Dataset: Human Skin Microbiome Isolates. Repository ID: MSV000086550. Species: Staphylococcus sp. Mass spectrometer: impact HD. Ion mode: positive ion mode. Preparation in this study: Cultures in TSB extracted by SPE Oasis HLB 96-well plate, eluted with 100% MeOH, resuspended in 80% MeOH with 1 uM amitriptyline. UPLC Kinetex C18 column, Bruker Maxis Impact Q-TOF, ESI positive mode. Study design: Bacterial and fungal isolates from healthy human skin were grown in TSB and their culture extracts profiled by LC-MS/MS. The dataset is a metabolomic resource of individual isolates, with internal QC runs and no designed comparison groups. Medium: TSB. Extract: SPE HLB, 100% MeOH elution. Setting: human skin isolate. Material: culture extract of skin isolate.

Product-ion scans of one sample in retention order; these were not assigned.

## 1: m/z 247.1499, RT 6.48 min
124.0569 100
148.0603 29
120.0504 15
154.0467 7
165.0890 7
125.0584 5
103.0213 5
107.0303 5

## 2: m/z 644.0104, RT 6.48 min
283.2496 100
284.2531 39
311.2799 27
255.2189 25
640.5848 22
312.2840 13
641.5944 11
256.2188 8
644.0153 6
285.2537 5

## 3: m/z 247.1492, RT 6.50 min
124.0571 100
148.0600 26
120.0508 18
154.0464 17
107.0272 11
165.0874 8
98.0269 7

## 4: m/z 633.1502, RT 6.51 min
633.1501 100
357.0575 8
301.0464 7
223.0433 6
356.0594 4
299.0460 3
225.0324 3
361.0146 3
224.0451 3
355.0619 3
286.9940 3
227.0230 3
284.9992 2
431.0791 2
373.0887 2
233.1100 2
359.0574 2
207.0095 2
358.0590 2
495.4406 2
281.0358 2

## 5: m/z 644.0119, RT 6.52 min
283.2486 100
311.2832 35
255.2136 29
284.2504 26
640.5888 17
641.5958 12
312.2852 7
285.2544 7
256.2182 4

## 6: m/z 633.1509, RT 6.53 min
633.1503 100
357.0577 10
284.9974 5
223.0458 5
299.0502 4
301.0482 4
356.0599 4
225.0227 3
355.0593 3
286.9928 3
225.0417 3
73.0093 2
300.0485 2
358.0612 2
361.0194 2
227.0200 2
373.0856 2
359.0204 2
360.0211 2
285.9979 1
268.9798 1
226.0247 1
266.9848 1
431.0768 1
302.0453 1
283.0400 1
150.0227 1
116.0388 1

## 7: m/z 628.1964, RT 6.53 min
355.0591 100
299.0495 48
356.0612 47
223.0453 45
284.9959 44
225.0246 22
359.0160 21
281.0386 19
357.0574 17
371.0905 15
266.9837 11
300.0493 10
149.0175 10
341.0051 9
286.9933 9
360.0172 9
224.0452 8
297.0693 7
167.0299 7
372.0945 7
361.0204 7
285.9986 7
373.0820 6
73.0086 6
207.0121 6
283.2483 5
429.0792 5
301.0492 5

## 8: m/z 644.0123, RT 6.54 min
283.2494 100
311.2821 32
255.2151 31
284.2522 20
640.5872 16
641.5910 13
256.2186 8
312.2832 7
285.2491 4

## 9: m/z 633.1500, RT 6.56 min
633.1495 100
357.0571 10
356.0639 6
223.0441 5
286.9919 5
301.0459 5
355.0571 5
361.0192 4
284.9955 4
227.0224 4
224.0439 3
300.0470 3
225.0387 3
299.0533 3
283.0320 3
285.9970 3
358.0590 3
373.0887 2
73.0074 2
360.0179 2
343.0038 2
226.0249 2
281.0341 2
167.0322 2
362.0157 1
359.0122 1
359.0555 1
194.9817 1

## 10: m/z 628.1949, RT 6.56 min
355.0604 100
299.0484 52
284.9951 46
223.0450 43
356.0604 43
225.0248 35
359.0200 26
357.0586 17
266.9836 17
371.0926 16
300.0536 11
281.0364 11
429.0786 10
224.0480 8
285.9926 8
341.0048 8
625.0344 7
149.0188 7
297.0711 7
282.0361 7
207.0141 6
360.0177 6
286.9930 6
301.0436 5
167.0335 5
372.0932 5
73.0090 5
358.0627 5

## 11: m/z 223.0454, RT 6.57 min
207.0108 100
208.9926 72
190.9802 55
102.9130 15
208.0115 15

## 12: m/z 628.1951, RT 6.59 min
355.0603 100
299.0479 57
223.0447 41
284.9945 41
225.0242 34
356.0603 27
357.0610 19
359.0182 19
300.0505 13
371.0924 13
281.0407 12
224.0436 11
73.0089 10
360.0173 9
286.9961 9
625.3038 9
303.0095 9
301.0501 8
341.0064 8
625.0316 8
283.2485 7
266.9813 7
167.0281 7
285.9935 7
361.0216 6
340.3384 6
207.0134 5
227.0069 5

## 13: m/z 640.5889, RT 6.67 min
283.2486 100
255.2159 33
311.2840 27
284.2542 26
640.5812 23
312.2844 7

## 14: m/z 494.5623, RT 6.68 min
494.5631 100
270.3011 9
229.1350 3
492.5427 3
253.0901 3
184.8655 2
181.0655 2

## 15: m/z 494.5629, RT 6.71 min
494.5612 100
270.3043 4
492.5532 4
197.0542 2

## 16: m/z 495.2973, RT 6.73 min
495.2966 100
270.3033 6
492.5443 4
493.2052 2

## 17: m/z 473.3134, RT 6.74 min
361.1833 100
305.1170 81
362.1889 27
249.0514 24
417.2458 14
307.0979 14
251.0296 11
250.0544 7
471.3228 6
306.1229 6
418.2526 6
363.1594 5

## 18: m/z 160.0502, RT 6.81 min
130.0357 100
160.0482 49
143.0456 37
132.0516 34
115.0235 26
131.0423 25
142.0364 18
117.0264 17
158.0349 8
120.0244 7
118.0334 6
133.0322 5

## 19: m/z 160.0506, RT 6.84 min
130.0354 100
160.0494 42
132.0516 28
117.0256 15
115.0218 14
143.0455 14
131.0396 13
142.0365 9
158.0361 5
144.0277 5

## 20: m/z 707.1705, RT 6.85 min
707.1707 100
355.0600 10
563.5004 9
357.0598 8
356.0623 7
537.4847 6
299.0464 6
564.5123 6
359.0190 5
361.0159 4
301.0463 4
225.0413 3
571.4571 3
360.0189 3
300.0504 3
184.0515 3
224.0448 3
286.9929 3
284.9971 3
120.9371 3
358.0568 3
373.0920 2
223.0471 2
283.0360 2
431.0833 2
549.4814 2
371.0935 2
362.0137 2

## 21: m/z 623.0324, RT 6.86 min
540.0032 100
623.0314 94
477.9848 40
558.0149 34
393.9622 24
475.9883 23
455.9818 21
413.9713 16
415.9659 13
331.9431 11
541.0054 8
289.9287 8
351.9495 7
457.9778 6
373.9546 5
353.9449 5
269.9221 5
287.9324 5
290.9128 4
125.9618 4
478.9805 4
333.9373 4

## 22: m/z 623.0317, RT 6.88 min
540.0038 100
623.0315 88
477.9853 35
558.0145 34
393.9633 22
475.9894 22
455.9829 20
413.9691 15
415.9660 14
331.9428 12
351.9507 9
541.0069 9
457.9777 6
289.9296 5
353.9449 5
290.9136 5
373.9567 4
287.9325 4
391.9681 4
333.9386 4
269.9221 4

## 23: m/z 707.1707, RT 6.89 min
707.1721 100
357.0574 12
355.0605 11
356.0597 8
284.9952 7
223.0444 6
301.0470 6
299.0508 6
361.0174 5
563.5023 4
300.0523 4
286.9948 4
359.0186 4
360.0194 4
431.0818 4
358.0562 3
225.0266 3
564.5045 3
537.4864 3
373.0836 3
224.0462 3
372.0946 2
362.0204 2
371.0901 2
341.0084 2
227.0202 2
359.0535 2
184.0501 2

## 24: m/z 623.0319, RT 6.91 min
540.0034 100
623.0315 86
477.9853 39
558.0145 33
393.9621 24
475.9890 24
455.9819 21
413.9698 15
415.9666 13
331.9427 12
541.0061 9
289.9305 7
351.9508 7
457.9796 6
353.9435 5
373.9550 5
333.9384 5
269.9220 4
329.9486 4
311.9347 4
287.9350 4

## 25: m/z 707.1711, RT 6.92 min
707.1718 100
357.0588 13
299.0506 10
355.0607 9
563.5016 8
356.0602 8
361.0189 7
301.0480 7
359.0227 7
223.0430 6
225.0387 6
431.0748 5
284.9958 5
537.4851 4
225.0276 4
360.0201 4
607.3853 4
358.0542 4
184.0514 3
300.0465 3
551.3245 3
564.4994 3
285.9972 3
342.0078 3
73.0078 3
549.4872 3
282.0392 3
120.9360 3

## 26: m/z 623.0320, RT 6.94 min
540.0038 100
623.0314 83
477.9848 41
558.0149 35
393.9627 26
475.9894 23
455.9818 19
413.9706 16
415.9666 13
331.9425 12
541.0064 9
351.9503 9
457.9800 8
289.9288 8
353.9447 5
373.9571 5
290.9142 4
269.9228 4
287.9344 4
333.9393 4

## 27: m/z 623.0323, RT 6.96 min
540.0039 100
623.0315 90
558.0151 36
477.9855 36
393.9619 22
475.9898 21
455.9819 20
415.9654 16
413.9696 14
331.9431 10
541.0051 8
351.9496 8
289.9298 8
457.9816 7
353.9459 5
290.9129 5
559.0168 4
478.9832 4
291.9255 4
269.9201 4
125.9621 4

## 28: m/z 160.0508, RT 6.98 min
130.0361 100
143.0447 32
160.0496 32
115.0232 27
132.0522 24
117.0259 12
131.0396 7
103.0190 6
142.0373 5

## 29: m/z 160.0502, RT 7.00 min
130.0364 100
160.0511 49
117.0265 32
132.0530 32
115.0238 27
143.0449 25
142.0367 9
131.0414 7
91.0202 6
103.0229 5
120.0235 4

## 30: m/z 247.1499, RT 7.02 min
124.0568 100
148.0600 20
165.0901 13
107.0281 9
154.0478 9
120.0524 6
125.0605 5
83.0244 5

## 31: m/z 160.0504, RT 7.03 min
130.0357 100
160.0495 32
132.0514 24
117.0269 22
143.0474 21
115.0235 15
131.0407 11
120.0238 4
103.0198 4

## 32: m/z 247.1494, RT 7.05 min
124.0572 100
148.0598 28
107.0283 14
165.0888 11
120.0510 9
125.0593 7

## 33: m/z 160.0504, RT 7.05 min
130.0360 100
160.0501 44
132.0511 27
143.0455 23
115.0243 19
117.0269 11
131.0415 10
142.0370 7
158.0328 5
118.0351 5
105.0363 4

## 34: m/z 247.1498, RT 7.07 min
124.0571 100
148.0599 20
165.0901 12
107.0272 9
83.0237 6
120.0498 6
154.0467 5

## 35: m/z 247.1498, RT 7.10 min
124.0573 100
148.0604 34
154.0474 11
165.0883 10
120.0510 9
125.0613 7
107.0288 6
83.0243 4

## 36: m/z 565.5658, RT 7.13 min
282.2644 100
310.2991 97
311.3005 25
299.2911 22
283.2669 22
309.3135 17
281.2806 17
327.3274 15
312.3033 7
284.2805 6
565.5672 6
328.3277 5
300.2954 5

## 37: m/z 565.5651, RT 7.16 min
282.2656 100
310.2978 90
283.2689 19
311.2992 19
299.2921 19
309.3133 17
327.3266 14
281.2789 11
300.2944 5
284.2769 5
312.3174 4
328.3286 4

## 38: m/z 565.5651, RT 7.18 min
310.2987 100
282.2646 98
311.3016 21
309.3156 20
299.2923 19
283.2685 17
327.3245 16
281.2812 13
565.5682 6
312.3063 5
300.2969 5
328.3286 4

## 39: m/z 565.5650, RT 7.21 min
282.2649 100
310.2983 97
283.2668 24
311.3019 23
309.3152 21
299.2917 21
327.3260 21
281.2802 16
284.2800 6
300.2940 6
328.3279 6
565.5693 5
312.3075 4

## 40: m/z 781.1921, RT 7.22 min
781.1914 100
355.0596 25
356.0605 21
357.0579 20
299.0508 16
359.0213 12
300.0473 8
223.0456 8
301.0489 8
122.0659 7
284.9968 7
105.0377 6
225.0275 6
371.0952 6
360.0181 6
286.9959 6
551.3278 5
429.0816 5
372.0926 5
431.0810 5
361.0151 4
373.0905 4
358.0580 4
607.3903 4
281.0386 4
285.9969 4
432.0767 3
430.0820 3

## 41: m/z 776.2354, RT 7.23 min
355.0595 100
299.0492 53
356.0607 45
359.0185 42
223.0445 38
371.0924 37
284.9954 31
357.0574 27
429.0836 24
281.0369 17
300.0519 16
372.0966 15
225.0247 14
297.0696 14
360.0195 12
430.0834 12
445.1150 12
266.9849 10
341.0062 10
149.0179 10
431.0801 9
194.9822 9
167.0311 9
415.0301 8
361.0204 8
373.0743 8
358.0566 7
224.0436 7

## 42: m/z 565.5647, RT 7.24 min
282.2646 100
310.2979 90
311.3003 21
299.2921 20
281.2812 19
283.2682 17
309.3147 15
327.3248 15
328.3300 5
300.2979 4
284.2767 4

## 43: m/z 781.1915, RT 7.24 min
781.1921 100
355.0584 23
357.0583 20
356.0618 17
122.0664 15
299.0486 14
359.0178 12
284.9951 11
361.0179 10
300.0475 10
301.0457 10
105.0369 10
431.0827 7
225.0370 7
371.0915 6
373.0875 6
663.4496 5
184.0512 5
358.0588 5
551.3242 5
223.0478 5
429.0841 5
360.0208 5
372.0925 4
430.0835 4
495.2649 4
286.9958 4
607.3866 4

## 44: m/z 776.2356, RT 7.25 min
355.0603 100
299.0490 45
359.0182 35
223.0444 34
371.0920 30
356.0619 30
284.9960 29
357.0591 27
429.0840 22
300.0506 16
281.0360 14
341.0074 14
372.0927 14
225.0233 14
167.0312 10
297.0696 10
194.9807 8
361.0165 8
430.0821 7
373.0901 7
445.1130 7
358.0576 7
360.0196 7
301.0470 7
415.0270 7
239.0806 6
431.0786 5
504.1073 4

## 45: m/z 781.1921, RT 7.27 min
781.1912 100
355.0602 28
357.0550 21
356.0625 18
122.0673 15
105.0375 14
361.0170 13
299.0493 12
360.0197 11
359.0164 10
223.0455 10
301.0479 10
300.0495 10
284.9944 9
551.3289 9
607.3920 9
372.0900 8
495.2561 7
371.0945 6
358.0544 5
285.9962 5
429.0859 5
663.4572 5
281.0343 5
373.0874 5
431.0771 5
430.0870 4
225.0334 4

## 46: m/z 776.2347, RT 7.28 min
355.0597 100
299.0484 46
359.0189 38
223.0455 29
356.0608 28
371.0914 24
429.0815 23
284.9957 23
357.0586 18
360.0190 16
194.9817 13
300.0497 12
149.0171 12
341.0081 11
297.0704 10
445.1096 8
73.0086 8
239.0798 8
224.0457 8
266.9816 8
361.0204 8
225.0235 8
430.0791 7
373.0786 7
281.0361 6
773.5235 6
285.9957 6
503.1036 6

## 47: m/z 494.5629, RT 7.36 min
494.5623 100
270.3013 4
308.7928 2
492.5515 2
437.1853 2
318.7822 2
242.2671 2

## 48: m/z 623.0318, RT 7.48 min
540.0037 100
623.0318 82
477.9855 38
558.0155 35
393.9634 24
475.9886 22
455.9825 20
413.9702 16
415.9651 15
331.9420 12
351.9502 9
541.0057 9
395.9576 6
289.9291 6
457.9772 5
353.9468 5
373.9557 5
269.9225 5
290.9149 5
287.9338 4
329.9478 4

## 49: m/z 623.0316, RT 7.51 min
540.0034 100
623.0311 80
477.9845 37
558.0142 34
393.9625 23
455.9831 21
475.9892 21
413.9703 16
415.9661 14
331.9423 12
541.0071 10
351.9490 8
457.9790 7
289.9307 6
353.9462 5
329.9442 5
395.9575 5

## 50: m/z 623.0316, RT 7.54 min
540.0037 100
623.0320 81
477.9845 41
558.0143 33
475.9890 27
393.9634 24
455.9818 23
415.9649 17
331.9430 14
413.9702 14
351.9501 11
289.9310 7
541.0068 7
457.9774 6
395.9613 6
125.9619 6
269.9216 5
290.9129 5
329.9476 5
333.9381 5
353.9455 5
373.9539 5
291.9257 4
287.9337 4
478.9870 4

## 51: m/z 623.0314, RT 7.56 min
540.0035 100
623.0314 79
477.9851 36
558.0142 31
475.9887 22
455.9824 22
393.9620 22
413.9699 16
415.9658 14
331.9440 12
541.0049 10
351.9500 8
289.9306 6
457.9776 6
269.9215 5
353.9478 5
291.9257 5
287.9320 4
333.9401 4
